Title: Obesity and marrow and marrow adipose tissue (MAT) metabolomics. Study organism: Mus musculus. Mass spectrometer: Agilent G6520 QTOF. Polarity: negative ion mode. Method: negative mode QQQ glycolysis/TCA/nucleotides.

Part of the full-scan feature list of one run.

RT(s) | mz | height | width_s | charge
605 | 520.723 | 5.1e2 | 20 | -
605 | 132.920 | 4.9e2 | 44 | -
606 | 227.201 | 9.6e2 | 14 | -
606 | 241.216 | 8.7e2 | 31 | -
606 | 362.817 | 5.1e2 | 14 | -
606 | 180.926 | 5.1e2 | 33 | -
606 | 478.731 | 4.0e2 | 6 | -
606 | 182.921 | 3.2e2 | 10 | -
607 | 199.805 | 5.6e2 | 32 | -
607 | 462.764 | 4.3e2 | 27 | -
608 | 240.880 | 8.1e2 | 33 | -
608 | 176.047 | 4.5e2 | 14 | -
608 | 548.645 | 2.9e2 | 10 | -
609 | 364.812 | 3.9e2 | 24 | -
609 | 348.872 | 3.1e2 | 13 | -
610 | 233.924 | 7.7e2 | 36 | -
610 | 327.017 | 6.1e2 | 16 | -
610 | 446.672 | 3.3e2 | 5 | -
611 | 312.906 | 4.9e2 | 6 | -
611 | 130.086 | 4.3e2 | 5 | -
611 | 472.725 | 4.0e2 | 21 | -
611 | 396.864 | 4.0e2 | 12 | -
612 | 241.220 | 4.1e2 | 14 | -
612 | 538.688 | 3.9e2 | 5 | -
612 | 432.724 | 3.8e2 | 7 | -
613 | 248.836 | 9.0e2 | 13 | -
613 | 339.035 | 4.7e2 | 12 | -
613 | 487.278 | 3.6e2 | 7 | -
614 | 490.684 | 5.5e2 | 24 | -
614 | 328.757 | 5.0e2 | 46 | -
614 | 460.764 | 3.7e2 | 15 | -
616 | 292.892 | 7.1e2 | 14 | -
617 | 223.043 | 6.6e2 | 9 | -
618 | 474.715 | 4.9e2 | 31 | -
618 | 212.839 | 3.6e2 | 14 | -
618 | 96.921 | 2.9e2 | 12 | -
619 | 238.886 | 6.8e2 | 42 | -
619 | 560.594 | 3.0e2 | 7 | -
620 | 540.687 | 3.5e2 | 7 | -
621 | 223.045 | 9.7e2 | 19 | -
